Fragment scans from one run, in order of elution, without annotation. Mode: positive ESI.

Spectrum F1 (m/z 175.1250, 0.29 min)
STRONG (> 25 %): 70.0699 / 130.1003
WEAK (≤ 25 %): 72.0862 / 84.0852 / 84.9643 / 105.0065 / 113.0756 / 116.0757 / 153.0163 / 175.1227

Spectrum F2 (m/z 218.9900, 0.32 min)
STRONG (> 25 %): 84.9647 / 101.0129 / 119.0229 / 129.0072 / 147.0173 / 161.0320 / 162.9975 / 163.9978 / 190.9915 / 218.9863

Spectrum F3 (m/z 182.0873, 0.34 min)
STRONG (> 25 %): 91.0584 / 95.0534 / 119.0529 / 123.0477 / 136.0792
WEAK (≤ 25 %): 105.0481 / 107.0525 / 118.0691 / 131.0232 / 149.0337

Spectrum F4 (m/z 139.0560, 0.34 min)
STRONG (> 25 %): 81.0491 / 93.0488 / 95.0646 / 121.0429 / 137.0493
WEAK (≤ 25 %): 94.0481 / 105.0083 / 110.0378 / 123.0590 / 139.0536

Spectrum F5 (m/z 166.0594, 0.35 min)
STRONG (> 25 %): 84.9640
WEAK (≤ 25 %): 91.0574 / 95.0542 / 101.0117 / 102.9732 / 105.0474 / 119.0229 / 120.9830 / 123.0470 / 137.0330

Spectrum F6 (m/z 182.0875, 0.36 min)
STRONG (> 25 %): 91.0584 / 95.0533 / 119.0527 / 123.0474 / 136.0791
WEAK (≤ 25 %): 105.0487 / 107.0527 / 118.0682 / 147.0477 / 149.0333

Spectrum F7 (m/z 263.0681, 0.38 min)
STRONG (> 25 %): 86.1006 / 119.0235 / 129.0081 / 132.1055 / 147.0174 / 155.0224 / 162.9966 / 173.0323 / 190.9915 / 218.9866

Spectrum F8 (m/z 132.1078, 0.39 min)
STRONG (> 25 %): 86.1009
WEAK (≤ 25 %): 69.0757 / 70.0700 / 73.0697 / 84.0476 / 84.0850 / 87.1029 / 115.0057

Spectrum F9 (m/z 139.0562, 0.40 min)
STRONG (> 25 %): 93.0488 / 95.0638 / 121.0432 / 137.0490
WEAK (≤ 25 %): 81.0489 / 103.0587 / 105.0479 / 110.0382 / 119.0390 / 139.0538

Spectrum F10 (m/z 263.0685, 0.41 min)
STRONG (> 25 %): 84.0856 / 86.1011 / 129.0057 / 132.1054 / 147.0168 / 173.0331 / 218.9854
WEAK (≤ 25 %): 131.0231 / 155.0217 / 190.9921

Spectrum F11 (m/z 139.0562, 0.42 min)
STRONG (> 25 %): 93.0489 / 121.0436 / 137.0488
WEAK (≤ 25 %): 92.0279 / 95.0634 / 103.0578 / 110.0382 / 119.0395 / 121.0660 / 139.0550

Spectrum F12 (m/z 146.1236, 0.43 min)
STRONG (> 25 %): 84.0491 / 84.0859 / 85.0928 / 100.1159
WEAK (≤ 25 %): 70.0704 / 86.0636 / 86.0991 / 91.0585 / 101.1203 / 119.0530

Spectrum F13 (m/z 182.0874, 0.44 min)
STRONG (> 25 %): 91.0585 / 95.0534 / 119.0529 / 123.0478 / 136.0790
WEAK (≤ 25 %): 105.0488 / 107.0527 / 118.0690 / 120.0567 / 147.0470

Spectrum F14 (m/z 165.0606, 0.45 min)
STRONG (> 25 %): 84.9646 / 91.0585 / 95.0526 / 105.0486 / 119.0525 / 123.0469
WEAK (≤ 25 %): 77.0451 / 105.0269 / 124.0535 / 149.0485

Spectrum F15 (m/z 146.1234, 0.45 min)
STRONG (> 25 %): 84.0504 / 84.0856 / 85.0926 / 100.1165
WEAK (≤ 25 %): 70.0714 / 91.0574 / 101.1191 / 119.0526 / 128.0517

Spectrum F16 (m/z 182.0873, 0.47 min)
STRONG (> 25 %): 91.0584 / 95.0531 / 119.0528 / 123.0476 / 136.0792
WEAK (≤ 25 %): 77.0430 / 105.0487 / 107.0527 / 118.0683 / 147.0472

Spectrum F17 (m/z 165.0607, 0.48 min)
STRONG (> 25 %): 84.9642 / 91.0585 / 95.0527 / 105.0490 / 119.0526 / 123.0481
WEAK (≤ 25 %): 77.0439 / 120.0606 / 124.0522 / 149.0503

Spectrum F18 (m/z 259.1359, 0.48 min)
STRONG (> 25 %): 84.0851 / 195.1154 / 213.1258
WEAK (≤ 25 %): 86.1002 / 130.0524 / 132.1049 / 142.0530 / 168.1058 / 170.0840 / 254.0568

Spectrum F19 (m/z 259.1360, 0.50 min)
STRONG (> 25 %): 84.0853 / 86.1013 / 195.1157 / 213.1263
WEAK (≤ 25 %): 114.0593 / 130.0532 / 132.1066 / 142.0526 / 168.1052 / 170.0840

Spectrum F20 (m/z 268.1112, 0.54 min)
STRONG (> 25 %): 136.0654 / 137.0497
WEAK (≤ 25 %): 84.0850 / 110.0753 / 121.0691 / 137.1113 / 152.0600 / 220.9861 / 221.1681 / 266.1888

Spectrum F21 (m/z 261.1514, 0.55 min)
STRONG (> 25 %): 84.0848 / 86.1006 / 130.0545 / 132.1055 / 195.1159 / 254.0560
WEAK (≤ 25 %): 84.0490 / 130.0902 / 147.0176 / 147.0808

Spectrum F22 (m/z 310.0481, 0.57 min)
STRONG (> 25 %): 86.1004 / 132.1051 / 136.0783 / 162.0582 / 219.9946 / 238.0038 / 256.0144
WEAK (≤ 25 %): 84.0860 / 213.0501 / 264.0393

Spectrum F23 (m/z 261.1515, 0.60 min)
STRONG (> 25 %): 84.0488 / 84.0854 / 86.1012 / 130.0534 / 130.0898 / 254.0567
WEAK (≤ 25 %): 129.1066 / 195.1148 / 213.1247 / 215.1443

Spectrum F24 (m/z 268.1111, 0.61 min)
STRONG (> 25 %): 136.0650 / 137.0491
WEAK (≤ 25 %): 84.0851 / 110.0747 / 119.0385 / 137.1102 / 150.0593 / 152.0596 / 221.1676 / 266.1896

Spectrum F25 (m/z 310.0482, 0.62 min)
STRONG (> 25 %): 136.0788 / 150.0586 / 162.0596 / 219.9948 / 238.0049 / 254.0518 / 256.0147
WEAK (≤ 25 %): 110.0735 / 162.0234 / 236.0445

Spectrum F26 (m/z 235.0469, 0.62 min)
STRONG (> 25 %): 104.0535 / 134.0629 / 146.0641 / 160.0420 / 162.0583 / 177.0560 / 188.0371 / 192.0526 / 210.0629 / 220.0481

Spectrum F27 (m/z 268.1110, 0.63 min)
STRONG (> 25 %): 136.0652 / 137.0493
WEAK (≤ 25 %): 84.0849 / 110.0388 / 110.0750 / 119.0378 / 137.1113 / 138.0529 / 152.0602 / 221.1672

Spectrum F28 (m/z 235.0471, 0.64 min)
STRONG (> 25 %): 104.0536 / 134.0632 / 160.0436 / 162.0582 / 174.0441 / 177.0562 / 188.0372 / 192.0535 / 210.0649 / 220.0484

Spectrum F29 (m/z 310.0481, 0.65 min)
STRONG (> 25 %): 136.0786 / 162.0592 / 219.9949 / 236.0412 / 238.0044 / 254.0531 / 256.0141 / 264.0382
WEAK (≤ 25 %): 130.0890 / 162.0225

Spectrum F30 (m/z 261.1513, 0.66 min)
STRONG (> 25 %): 84.0483 / 84.0855 / 86.1012
WEAK (≤ 25 %): 102.0586 / 129.1049 / 130.0543 / 130.0898 / 148.0639 / 213.1259 / 246.0889

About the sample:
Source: Mus musculus
Instrument: impact
Preparation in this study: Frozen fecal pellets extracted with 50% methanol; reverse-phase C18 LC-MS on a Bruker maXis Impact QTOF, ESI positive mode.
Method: LC-MS C18 positive ESI, maXis Impact
Time: day 49 post-infection
Material: feces
Treatment: uninfected control
Extract: 50% methanol
Latitude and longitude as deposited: 32.84 N, 117.26 W
Health: healthy
Infection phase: post
Keywords: Chagas, fecal, Trypanosoma cruzi
